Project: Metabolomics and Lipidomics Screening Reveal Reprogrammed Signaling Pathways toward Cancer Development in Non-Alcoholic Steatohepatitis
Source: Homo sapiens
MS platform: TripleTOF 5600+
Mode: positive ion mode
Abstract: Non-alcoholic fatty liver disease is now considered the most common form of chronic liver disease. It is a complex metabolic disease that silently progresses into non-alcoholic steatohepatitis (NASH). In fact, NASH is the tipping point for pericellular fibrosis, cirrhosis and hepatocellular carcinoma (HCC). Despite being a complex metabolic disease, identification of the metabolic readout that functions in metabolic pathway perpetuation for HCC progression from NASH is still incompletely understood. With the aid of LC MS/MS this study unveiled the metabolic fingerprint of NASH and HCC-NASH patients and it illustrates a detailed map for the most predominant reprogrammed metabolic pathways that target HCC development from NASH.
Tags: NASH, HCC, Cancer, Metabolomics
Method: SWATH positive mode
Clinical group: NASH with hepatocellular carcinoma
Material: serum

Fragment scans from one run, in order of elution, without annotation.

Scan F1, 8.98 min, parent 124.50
(55.054 9)
(57.059 6)
(58.028 8)
(58.064 64)
(59.049 22)
(59.071 19)
(65.038 21)
(67.052 6)
(70.064 9)
(72.081 14)
(73.064 19)
(77.037 8)
(78.032 5)
(80.048 5)
(81.067 6)
(83.046 9)
(84.043 6)
(85.063 5)
(89.058 7)
(91.054 16)
(93.062 9)
(94.065 7)
(103.054 8)
(105.067 5)
(107.069 9)
(108.083 6)
(109.010 6)
(114.065 11)
(114.089 8)
(115.060 7)
(116.070 7)
(118.085 100)
(119.089 7)
(120.085 8)
(121.030 14)
(122.096 10)

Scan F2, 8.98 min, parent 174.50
(59.050 17)
(69.071 17)
(70.064 39)
(73.065 20)
(77.038 26)
(79.055 29)
(81.071 17)
(84.082 17)
(84.960 20)
(91.055 37)
(93.070 22)
(105.072 25)
(107.087 17)
(116.067 21)
(117.062 25)
(118.063 18)
(128.061 18)
(130.086 19)
(131.089 18)
(133.067 19)
(135.046 54)
(135.102 33)
(139.078 19)
(141.067 19)
(146.075 16)
(149.024 84)
(149.114 24)
(151.112 28)
(152.145 19)
(157.100 42)
(158.096 20)
(162.058 48)
(162.113 100)
(163.045 40)
(163.124 22)
(170.098 25)

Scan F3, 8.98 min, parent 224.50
(77.038 19)
(79.053 22)
(91.054 22)
(118.063 44)
(130.063 48)
(132.079 22)
(133.091 19)
(141.003 29)
(145.099 20)
(146.058 34)
(147.075 24)
(149.022 78)
(159.065 29)
(159.089 64)
(160.077 19)
(165.053 37)
(171.103 20)
(173.079 27)
(177.125 19)
(179.068 87)
(188.070 68)
(193.084 82)
(201.045 27)
(201.101 55)
(203.052 23)
(205.101 32)
(205.157 100)
(206.080 24)
(207.171 20)
(208.125 23)
(209.154 29)
(217.108 27)
(219.059 35)
(219.170 24)
(220.180 49)
(221.181 23)

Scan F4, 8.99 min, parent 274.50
(149.024 100)
(150.026 13)
(205.088 7)
(239.093 7)
(258.111 4)

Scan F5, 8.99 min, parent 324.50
(89.058 37)
(111.115 18)
(112.895 18)
(129.066 20)
(131.081 25)
(133.086 59)
(166.079 20)
(175.097 22)
(177.112 25)
(180.103 19)
(187.094 24)
(191.099 23)
(197.113 24)
(199.169 24)
(213.108 23)
(215.026 20)
(221.132 23)
(227.105 27)
(247.180 24)
(269.132 19)
(271.095 18)
(275.148 18)
(283.100 19)
(291.169 28)
(296.189 18)
(301.141 100)
(303.135 21)
(305.192 27)
(307.114 35)
(309.162 35)
(311.132 24)
(311.198 19)
(312.138 19)
(313.105 18)
(317.115 27)
(319.139 40)

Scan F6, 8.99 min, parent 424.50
(87.044 17)
(89.058 49)
(131.069 11)
(133.085 74)
(175.094 14)
(177.111 41)
(195.117 13)
(197.110 11)
(199.093 14)
(217.107 12)
(221.085 12)
(221.134 12)
(239.146 11)
(261.135 11)
(263.147 12)
(295.104 17)
(297.090 13)
(307.171 15)
(327.199 13)
(341.022 13)
(385.161 12)
(401.199 14)
(404.233 100)
(404.736 39)
(405.152 11)
(405.232 18)
(407.194 17)
(409.171 11)
(411.215 12)
(412.748 90)
(413.249 40)
(413.753 14)
(414.250 19)
(415.251 22)
(421.255 40)
(421.758 19)

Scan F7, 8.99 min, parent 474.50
(89.059 28)
(133.086 45)
(147.065 28)
(177.111 16)
(207.031 23)
(221.087 27)
(295.108 18)
(341.018 100)
(342.019 24)
(343.018 20)
(369.127 25)
(423.251 20)
(429.094 52)
(430.096 30)
(443.287 83)
(444.293 16)
(445.117 78)
(446.126 27)
(447.119 32)
(451.133 13)
(451.206 15)
(453.216 23)
(454.220 16)
(457.266 24)
(459.176 28)
(459.280 27)
(460.305 24)
(461.187 22)
(461.308 15)
(462.148 17)
(463.175 16)
(463.265 14)
(465.209 17)
(465.270 64)
(466.272 14)
(472.268 18)

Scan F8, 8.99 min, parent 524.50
(89.060 48)
(133.086 100)
(155.070 15)
(177.113 42)
(195.124 19)
(221.140 13)
(239.151 24)
(281.053 54)
(282.054 16)
(283.176 18)
(287.150 24)
(299.065 12)
(327.201 20)
(331.175 13)
(371.231 15)
(415.256 13)
(499.273 13)
(501.295 53)
(501.796 28)
(502.301 28)
(503.111 19)
(503.311 14)
(506.117 14)
(507.219 14)
(509.202 16)
(509.807 38)
(510.218 19)
(510.311 26)
(511.231 17)
(518.318 30)
(518.824 22)
(519.143 23)
(520.260 14)
(520.340 19)
(521.275 13)

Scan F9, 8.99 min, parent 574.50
(89.061 36)
(133.087 90)
(177.112 35)
(283.176 22)
(331.180 16)
(375.203 16)
(419.218 24)
(499.259 17)
(542.274 18)
(543.300 29)
(545.316 77)
(545.816 26)
(546.320 20)
(547.347 19)
(551.216 17)
(551.288 34)
(553.271 21)
(553.829 100)
(554.331 68)
(554.833 45)
(555.278 19)
(556.309 20)
(560.323 21)
(561.262 22)
(562.339 67)
(562.841 45)
(563.350 27)
(564.291 18)
(564.357 52)
(564.802 17)
(565.303 27)
(566.295 17)
(567.326 55)
(569.314 51)
(570.316 37)
(572.810 25)

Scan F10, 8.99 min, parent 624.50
(89.058 12)
(133.085 26)
(177.112 16)
(221.083 27)
(266.999 12)
(281.052 14)
(355.071 49)
(356.071 18)
(357.069 15)
(587.324 23)
(591.355 34)
(593.366 13)
(597.859 13)
(603.338 18)
(604.047 11)
(604.353 53)
(605.302 16)
(605.351 16)
(606.368 33)
(606.865 12)
(608.382 82)
(609.294 38)
(609.392 23)
(610.182 100)
(611.184 56)
(611.289 26)
(612.189 41)
(612.304 13)
(613.203 24)
(613.346 38)
(614.787 11)
(615.332 16)
(616.374 12)
(617.329 21)
(619.335 11)
(619.890 14)

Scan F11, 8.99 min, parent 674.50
(120.079 61)
(177.086 100)
(178.087 14)
(235.107 20)
(240.134 13)
(253.118 31)
(324.154 47)
(382.171 25)
(497.196 35)
(610.745 18)
(611.242 48)
(611.744 12)
(612.237 17)
(645.750 14)
(652.406 20)
(654.263 46)
(654.762 37)
(655.265 20)
(657.294 14)
(663.269 36)
(663.768 35)
(664.266 18)
(669.295 14)

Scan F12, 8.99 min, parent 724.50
(120.079 19)
(177.086 53)
(235.107 9)
(324.155 25)
(382.172 9)
(497.197 13)
(611.241 12)
(654.262 16)
(654.765 11)
(698.785 55)
(699.287 45)
(699.787 26)
(700.291 15)
(700.778 10)
(701.268 9)
(701.395 17)
(709.777 35)
(710.279 28)
(710.780 11)
(713.332 17)
(717.366 100)
(717.764 48)
(718.267 29)
(718.370 25)
(718.767 24)
(719.375 22)
(720.375 11)
(720.770 31)
(721.268 22)
(721.768 12)

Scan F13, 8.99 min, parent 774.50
(757.362 21)
(758.374 7)
(759.367 5)
(761.393 100)
(762.398 36)
(763.408 22)
(764.409 9)

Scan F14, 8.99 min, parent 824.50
(801.389 100)
(802.395 36)
(803.391 20)
(804.384 8)
(805.425 6)
(807.455 23)
(808.468 14)
(809.467 5)
(821.496 5)

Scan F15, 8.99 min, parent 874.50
(692.250 13)
(850.516 14)
(851.516 16)
(852.306 11)
(852.506 17)
(853.520 12)
(855.500 16)
(856.515 12)
(857.010 12)
(857.328 100)
(857.512 14)
(858.335 62)
(858.531 11)
(858.854 16)
(859.218 17)
(859.361 37)
(859.441 12)
(860.493 11)
(862.316 12)
(862.516 18)
(863.194 12)
(863.532 30)
(863.861 13)
(864.519 23)
(866.507 13)
(868.510 41)
(869.323 21)
(869.521 24)
(870.514 12)
(871.527 12)
(871.866 11)
(872.209 13)
(872.532 33)
(872.869 25)
(874.489 12)

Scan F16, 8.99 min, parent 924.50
(698.789 43)
(896.549 38)
(900.548 54)
(900.875 37)
(902.368 31)
(903.530 33)
(904.563 35)
(905.545 50)
(907.249 30)
(907.493 66)
(909.228 34)
(909.565 51)
(909.896 70)
(910.237 40)
(910.572 54)
(910.889 31)
(911.547 41)
(912.542 100)
(913.544 92)
(914.544 55)
(914.889 79)
(915.231 57)
(915.562 81)
(915.906 55)
(916.229 31)
(916.570 31)
(917.509 43)
(918.556 33)
(919.564 37)
(919.879 29)
(920.223 39)
(920.561 48)
(921.553 55)
(921.832 31)
(922.219 30)
(922.569 43)

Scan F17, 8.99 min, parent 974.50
(946.593 13)
(946.928 10)
(950.567 10)
(951.471 25)
(951.571 18)
(951.927 20)
(952.251 27)
(952.587 31)
(952.923 23)
(953.252 17)
(953.514 11)
(954.593 11)
(954.924 10)
(956.587 16)
(956.925 12)
(957.575 15)
(958.565 12)
(959.568 14)
(959.936 11)
(960.259 10)
(960.595 13)
(960.922 10)
(961.596 12)
(962.239 10)
(962.886 11)
(963.576 14)
(964.458 15)
(965.531 14)
(965.923 14)
(966.573 12)
(967.571 12)
(969.589 10)
(971.379 100)
(972.376 79)

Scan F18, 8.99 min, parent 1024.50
(989.272 20)
(989.935 16)
(1000.945 16)
(1001.585 36)
(1002.263 18)
(1002.598 28)
(1003.953 21)
(1004.576 19)
(1006.577 17)
(1009.339 39)
(1009.484 25)
(1010.315 37)
(1011.281 28)
(1011.517 26)
(1012.929 16)
(1015.398 22)
(1016.266 18)
(1016.423 24)
(1016.611 29)
(1016.953 27)
(1017.624 18)
(1018.604 100)
(1019.614 47)
(1020.628 33)
(1020.968 17)
(1021.575 16)
(1021.621 15)
(1022.252 31)
(1022.542 19)

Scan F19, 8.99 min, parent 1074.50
(740.295 11)
(926.358 20)
(1045.610 25)
(1046.616 11)
(1053.007 12)
(1053.275 11)
(1053.506 27)
(1053.960 22)
(1054.610 13)
(1055.397 11)
(1055.500 13)
(1058.422 12)
(1059.592 10)
(1060.611 12)
(1062.626 93)
(1063.010 25)
(1063.274 30)
(1063.529 32)
(1063.629 64)
(1063.775 28)
(1064.021 23)
(1064.276 12)
(1064.624 29)
(1065.615 14)
(1067.580 100)
(1068.575 56)
(1069.045 13)
(1069.563 32)
(1070.463 12)
(1070.548 16)
(1071.422 62)
(1072.423 30)

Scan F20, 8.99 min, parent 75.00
(51.024 6)
(53.002 10)
(53.038 9)
(55.054 7)
(57.060 5)
(58.062 11)
(59.050 100)
(60.051 17)
(60.079 4)
(61.032 13)
(69.044 26)
(70.065 8)
(72.081 7)

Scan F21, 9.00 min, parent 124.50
(51.022 5)
(55.055 7)
(58.065 74)
(59.051 34)
(59.072 16)
(60.047 7)
(65.038 31)
(66.042 8)
(67.054 9)
(69.072 12)
(70.065 20)
(71.053 8)
(72.081 12)
(73.064 19)
(77.040 12)
(79.053 6)
(80.051 5)
(83.089 6)
(84.047 11)
(86.062 5)
(91.056 13)
(93.060 16)
(100.112 7)
(103.054 8)
(106.062 9)
(107.075 10)
(108.081 10)
(113.062 5)
(113.104 5)
(114.067 14)
(116.072 7)
(117.061 9)
(118.087 100)
(119.090 6)
(121.029 20)
(122.097 23)

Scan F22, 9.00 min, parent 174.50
(59.048 24)
(70.064 47)
(73.064 34)
(77.038 22)
(81.067 22)
(84.958 26)
(85.030 27)
(91.052 58)
(105.069 25)
(107.049 20)
(107.083 20)
(115.054 20)
(116.067 21)
(120.082 20)
(127.025 30)
(129.068 22)
(130.061 30)
(130.083 21)
(133.062 26)
(135.044 61)
(135.102 36)
(139.076 26)
(142.072 37)
(149.022 85)
(156.082 25)
(157.091 45)
(158.093 41)
(159.087 29)
(161.091 25)
(162.053 55)
(162.111 100)
(163.037 43)
(163.115 31)
(167.083 25)
(169.104 22)
(171.101 29)

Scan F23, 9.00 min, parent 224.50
(69.071 16)
(77.039 18)
(91.056 25)
(93.069 26)
(115.055 21)
(118.066 34)
(121.067 17)
(129.069 20)
(130.067 66)
(132.083 30)
(141.006 27)
(142.067 26)
(143.074 16)
(144.085 17)
(145.103 16)
(146.062 37)
(149.025 85)
(159.091 99)
(160.080 36)
(162.058 22)
(165.058 36)
(170.061 29)
(177.059 23)
(177.134 20)
(179.071 56)
(188.073 78)
(193.089 48)
(201.103 43)
(203.054 19)
(205.161 100)
(206.082 39)
(215.117 22)
(217.109 24)
(219.058 46)
(220.182 35)
(221.079 18)

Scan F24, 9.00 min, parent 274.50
(149.024 100)
(150.028 15)
(179.071 5)
(205.085 7)
(239.094 6)
(269.091 4)

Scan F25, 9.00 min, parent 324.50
(59.062 29)
(89.061 35)
(131.080 24)
(133.090 49)
(177.111 25)
(187.097 19)
(197.931 39)
(199.176 33)
(228.085 24)
(230.096 24)
(241.102 23)
(249.091 19)
(251.143 28)
(253.126 19)
(261.142 23)
(263.161 25)
(267.110 35)
(281.144 34)
(285.137 20)
(291.156 28)
(295.182 22)
(301.143 100)
(305.094 30)
(305.150 22)
(307.098 43)
(309.198 29)
(311.138 26)
(312.175 23)
(313.177 20)
(313.258 21)
(315.146 36)
(317.121 36)
(317.179 25)
(318.201 49)
(321.169 21)
(322.183 22)

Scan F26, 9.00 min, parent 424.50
(87.044 14)
(89.059 53)
(133.086 85)
(147.065 11)
(155.070 12)
(177.111 44)
(221.134 12)
(241.133 13)
(283.173 14)
(287.150 14)
(295.100 14)
(341.013 11)
(373.177 11)
(399.254 14)
(401.202 18)
(403.177 15)
(403.239 13)
(404.234 100)
(404.738 32)
(405.223 38)
(407.193 21)
(409.184 20)
(412.218 13)
(412.748 78)
(413.163 13)
(413.251 52)
(413.754 17)
(414.268 12)
(415.245 24)
(419.202 11)
(420.174 17)
(421.258 31)
(421.763 13)

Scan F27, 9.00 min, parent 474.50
(89.061 31)
(133.087 39)
(147.066 27)
(155.071 16)
(177.113 30)
(195.121 17)
(207.033 23)
(221.088 24)
(295.105 18)
(341.020 76)
(342.020 22)
(343.022 25)
(369.120 23)
(429.087 76)
(430.091 27)
(431.092 20)
(443.285 97)
(444.294 16)
(445.121 100)
(446.124 43)
(447.126 29)
(452.210 19)
(453.212 30)
(454.216 19)
(457.274 34)
(458.289 21)
(459.169 29)
(459.292 20)
(460.303 23)
(461.179 17)
(463.197 17)
(463.266 18)
(465.270 89)
(466.282 26)
(467.180 19)
(471.243 21)

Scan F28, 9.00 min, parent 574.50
(89.059 37)
(133.087 66)
(155.072 13)
(177.113 29)
(195.123 16)
(221.140 13)
(239.150 18)
(283.176 16)
(409.181 13)
(415.250 14)
(542.286 24)
(542.793 19)
(543.296 19)
(545.324 81)
(545.822 59)
(546.324 15)
(547.335 14)
(551.229 15)
(553.241 23)
(553.837 98)
(554.335 64)
(554.840 28)
(556.302 14)
(561.264 22)
(562.350 100)
(562.853 43)
(563.356 23)
(564.305 23)
(564.363 51)
(565.248 14)
(567.259 14)
(567.330 35)
(568.283 13)
(569.310 34)
(570.319 20)
(572.817 14)

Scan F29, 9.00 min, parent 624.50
(89.061 17)
(133.085 33)
(221.085 15)
(355.072 59)
(356.071 17)
(357.072 20)
(587.329 25)
(589.349 15)
(591.358 17)
(597.864 16)
(598.371 15)
(601.297 15)
(602.328 15)
(604.054 22)
(604.363 35)
(605.293 16)
(605.352 23)
(606.361 32)
(607.232 16)
(608.388 82)
(609.264 25)
(609.387 26)
(610.184 100)
(611.182 53)
(611.320 21)
(612.182 36)
(612.316 17)
(612.367 14)
(613.197 21)
(613.313 48)
(614.373 18)
(617.345 19)
(619.237 16)
(621.260 21)
(622.271 14)
(622.372 14)

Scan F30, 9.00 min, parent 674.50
(120.082 51)
(177.089 100)
(235.111 17)
(240.139 11)
(253.121 23)
(324.159 50)
(325.164 12)
(382.177 22)
(497.203 31)
(498.205 12)
(528.250 11)
(594.221 12)
(610.753 18)
(611.249 45)
(611.754 12)
(612.250 14)
(645.758 13)
(652.417 16)
(654.270 49)
(654.770 40)
(655.272 19)
(657.292 18)
(663.275 27)
(663.773 33)
(664.271 20)
(669.308 11)

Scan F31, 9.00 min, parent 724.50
(120.082 32)
(177.089 100)
(178.090 19)
(235.111 16)
(324.158 49)
(382.174 15)
(497.202 23)
(611.248 23)
(654.268 44)
(654.768 30)
(655.271 16)
(657.277 15)
(689.787 17)
(690.286 20)
(698.791 94)
(699.291 84)
(699.795 81)
(700.299 28)
(700.788 14)
(701.281 14)
(709.781 49)
(710.285 36)
(710.788 20)
(713.340 13)
(717.373 71)
(717.769 58)
(718.272 41)
(718.372 20)
(718.775 23)
(719.380 20)
(720.775 39)
(721.275 33)
(721.774 17)

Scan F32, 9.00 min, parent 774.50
(757.369 19)
(758.369 9)
(758.732 5)
(759.376 5)
(761.400 100)
(762.403 34)
(763.416 24)
(764.421 11)

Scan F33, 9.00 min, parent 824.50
(797.485 6)
(797.744 5)
(797.998 4)
(798.497 4)
(801.392 100)
(802.398 40)
(803.398 20)
(803.496 5)
(804.391 7)
(804.500 4)
(805.432 27)
(806.427 13)
(807.468 26)
(808.468 13)
(809.481 5)
(821.510 4)
(824.489 80)

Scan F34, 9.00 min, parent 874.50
(692.252 17)
(850.536 13)
(851.034 11)
(851.495 17)
(852.518 14)
(853.030 13)
(853.526 13)
(854.179 10)
(855.523 11)
(857.331 100)
(858.334 60)
(858.540 17)
(858.849 12)
(859.217 15)
(859.337 39)
(859.500 12)
(863.199 12)
(863.451 12)
(863.540 22)
(863.865 10)
(864.030 11)
(864.220 13)
(864.428 11)
(866.523 10)
(867.208 12)
(867.517 10)
(868.452 17)
(868.524 22)
(869.513 25)
(870.523 12)
(871.538 11)
(871.888 10)
(872.207 10)
(872.542 25)
(872.877 18)

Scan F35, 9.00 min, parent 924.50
(698.785 36)
(895.545 36)
(900.568 37)
(900.883 30)
(901.391 26)
(902.388 27)
(903.386 32)
(903.860 23)
(904.542 23)
(905.439 23)
(905.565 60)
(906.557 27)
(907.440 29)
(909.239 24)
(909.565 41)
(909.899 41)
(910.223 41)
(911.207 29)
(911.547 24)
(912.245 25)
(912.528 100)
(913.546 59)
(914.557 51)
(914.899 32)
(915.231 47)
(915.564 64)
(915.902 23)
(916.564 33)
(917.269 32)
(917.495 31)
(919.567 32)
(919.907 34)
(920.234 25)
(920.560 26)
(921.443 28)
(922.549 32)

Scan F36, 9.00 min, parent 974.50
(717.771 12)
(945.578 11)
(946.592 24)
(946.928 15)
(947.266 15)
(947.598 13)
(950.555 17)
(951.479 35)
(951.581 12)
(951.933 21)
(952.261 30)
(952.583 31)
(952.927 25)
(953.259 21)
(954.592 11)
(956.928 20)
(957.269 11)
(957.582 24)
(958.564 13)
(959.253 16)
(959.573 11)
(960.583 13)
(961.270 13)
(961.601 16)
(962.589 13)
(964.441 14)
(964.606 12)
(965.486 30)
(965.918 12)
(966.568 17)
(969.589 11)
(971.388 100)
(972.384 88)

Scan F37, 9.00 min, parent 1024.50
(988.943 21)
(989.285 32)
(989.603 41)
(989.948 27)
(993.954 33)
(996.609 24)
(1001.605 37)
(1002.596 24)
(1003.455 22)
(1003.607 25)
(1004.289 23)
(1004.579 22)
(1006.960 23)
(1009.261 22)
(1009.338 42)
(1009.494 22)
(1010.347 30)
(1011.313 26)
(1011.622 27)
(1011.971 25)
(1012.311 37)
(1012.618 26)
(1014.463 21)
(1014.989 24)
(1015.406 32)
(1015.614 23)
(1016.409 23)
(1016.930 22)
(1017.610 21)
(1018.599 100)
(1019.603 61)
(1020.624 30)
(1021.306 24)
(1021.592 21)
(1022.268 22)

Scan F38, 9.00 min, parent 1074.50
(740.289 15)
(926.348 19)
(927.348 12)
(1045.427 16)
(1045.603 13)
(1046.621 10)
(1053.276 14)
(1053.536 30)
(1054.285 11)
(1055.518 10)
(1056.408 12)
(1058.415 14)
(1058.953 12)
(1059.624 14)
(1060.603 11)
(1062.625 95)
(1063.028 23)
(1063.275 43)
(1063.534 26)
(1063.626 46)
(1063.791 16)
(1064.027 21)
(1064.289 11)
(1064.610 29)
(1066.523 10)
(1067.590 100)
(1068.586 58)
(1069.284 11)
(1069.543 20)
(1069.608 13)
(1069.956 12)
(1070.599 10)
(1070.990 10)
(1071.439 44)
(1072.432 22)

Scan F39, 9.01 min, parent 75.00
(50.014 5)
(51.021 7)
(53.002 7)
(55.053 10)
(59.049 100)
(60.044 4)
(60.081 5)
(61.037 6)
(68.051 5)
(69.045 34)
(70.066 5)

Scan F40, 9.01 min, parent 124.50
(51.021 6)
(55.052 14)
(57.059 7)
(58.065 50)
(59.048 42)
(59.073 16)
(65.037 26)
(66.040 9)
(67.053 15)
(70.064 23)
(72.080 10)
(73.064 18)
(77.038 19)
(78.038 10)
(79.053 10)
(80.050 7)
(81.068 9)
(83.052 7)
(86.056 8)
(91.054 15)
(93.033 6)
(93.061 17)
(103.054 10)
(107.067 18)
(108.078 15)
(109.006 10)
(111.078 8)
(114.065 13)
(114.091 12)
(115.062 11)
(116.068 11)
(117.066 5)
(118.085 100)
(121.025 31)
(121.077 9)
(122.096 17)
